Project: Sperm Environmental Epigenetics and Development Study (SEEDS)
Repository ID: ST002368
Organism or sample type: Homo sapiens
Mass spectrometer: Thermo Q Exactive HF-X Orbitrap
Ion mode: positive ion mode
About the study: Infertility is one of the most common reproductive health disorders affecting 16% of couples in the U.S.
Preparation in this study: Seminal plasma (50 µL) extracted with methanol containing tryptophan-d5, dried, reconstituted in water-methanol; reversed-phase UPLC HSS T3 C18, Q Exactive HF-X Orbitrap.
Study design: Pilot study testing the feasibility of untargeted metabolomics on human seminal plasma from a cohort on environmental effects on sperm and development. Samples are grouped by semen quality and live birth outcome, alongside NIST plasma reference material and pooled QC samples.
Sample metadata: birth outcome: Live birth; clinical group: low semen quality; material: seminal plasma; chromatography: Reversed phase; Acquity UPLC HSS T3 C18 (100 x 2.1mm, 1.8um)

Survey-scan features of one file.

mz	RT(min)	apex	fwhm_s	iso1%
279.1744	11.59	2.0e6	6	-
343.2268	11.59	1.5e6	8	-
180.1360	11.61	2.1e7	6	-
437.2512	11.61	1.3e6	9	-
193.1201	11.61	1.2e6	8	-
349.1985	11.64	9.9e6	6	-
351.2164	11.64	5.1e6	6	22
445.2199	11.64	3.6e6	6	-
309.2060	11.64	2.7e6	6	-
405.2272	11.64	2.3e6	6	-
387.2154	11.64	2.0e6	8	-
118.9793	11.66	1.6e7	6	-
301.2162	11.66	3.6e6	9	-
105.0700	11.66	1.7e6	8	-
96.0421	11.66	1.1e6	170	-
405.2465	11.66	1.0e6	9	-
147.0806	11.66	9.9e5	6	-
133.0649	11.66	9.7e5	6	-
331.1879	11.69	3.1e6	6	-
447.2937	11.69	8.7e5	24	-
155.0012	11.69	8.5e5	111	-
266.1726	11.71	2.0e7	5	-
226.1802	11.71	9.6e6	5	-
244.1908	11.71	8.2e6	5	-
129.0304	11.71	5.4e6	107	-
513.2999	11.71	3.0e6	9	-
157.0837	11.71	2.7e6	108	-
398.2614	11.71	2.4e6	6	60
407.2668	11.71	2.1e6	6	-
388.2483	11.71	1.3e6	6	-
389.2568	11.71	8.9e5	6	-
153.0055	11.74	3.2e6	53	-
377.2434	11.74	1.3e6	9	-
404.2433	11.76	3.4e6	14	-
395.2406	11.76	2.3e6	7	-
317.2111	11.79	2.4e7	7	22
263.2006	11.79	6.2e6	6	-
423.2055	11.79	3.2e6	4	-
235.1304	11.79	2.4e6	7	-
299.2006	11.81	1.5e7	6	21
480.2748	11.81	8.8e6	10	32
267.1567	11.81	3.0e6	7	-
446.2540	11.81	1.5e6	12	-
281.1900	11.81	1.4e6	7	-
227.1642	11.81	1.4e6	7	-
331.2268	11.81	1.0e6	4	-
337.2372	11.84	1.6e7	6	21
351.2143	11.84	1.4e7	6	18
275.2006	11.84	1.1e7	6	-
257.1900	11.84	5.1e6	6	-
425.2211	11.84	3.9e6	7	-
187.1119	11.84	3.5e6	6	-
217.1225	11.84	1.3e6	6	-
203.1432	11.84	1.3e6	4	-
205.1224	11.84	1.3e6	7	-
185.1327	11.84	1.1e6	7	-
393.2247	11.86	1.2e7	4	-
518.3118	11.86	3.9e6	7	-
167.0857	11.86	2.6e6	4	-
172.1697	11.86	1.7e6	4	-
211.1305	11.86	1.2e6	10	-
307.1904	11.88	2.3e7	5	19
243.1955	11.88	6.2e6	5	-
95.0856	11.88	5.5e6	5	-
175.1483	11.88	4.6e6	5	-
193.1589	11.88	4.3e6	5	-
109.1013	11.88	4.3e6	5	-
466.3166	11.88	3.7e6	5	-
261.1849	11.88	3.5e6	7	-
211.1693	11.88	3.3e6	5	-
187.1483	11.88	3.3e6	8	-
312.1481	11.88	2.5e6	7	-
268.1883	11.88	2.5e6	5	-
353.2323	11.88	1.9e6	8	-
81.0700	11.88	1.8e6	8	-
151.1119	11.88	1.3e6	5	-
351.1542	11.88	1.1e6	8	-
260.0009	11.88	9.1e5	116	-
221.1528	11.88	8.9e5	22	-
156.9562	11.90	1.2e6	59	-
120.9795	11.93	1.6e7	107	-
168.9804	11.93	1.3e7	133	3
182.0237	11.93	1.2e7	133	4
163.9876	11.93	9.4e6	107	-
122.9750	11.93	6.2e6	107	-
199.0112	11.93	5.9e6	107	-
331.1878	11.93	5.8e6	6	-
121.9874	11.93	4.8e6	107	-
192.0085	11.93	4.2e6	133	-
141.0503	11.93	3.5e6	133	-
103.0067	11.93	3.3e6	133	-
424.2153	11.93	2.0e6	5	-
130.9797	11.93	1.3e6	157	-
418.2589	11.93	1.2e6	13	-
233.0697	11.93	1.1e6	103	-
149.9976	11.95	4.6e6	158	-
279.0933	11.95	3.9e6	4	-
134.9588	11.95	3.1e6	133	-
538.3381	11.95	2.2e6	11	27
237.1461	11.95	1.7e6	12	-
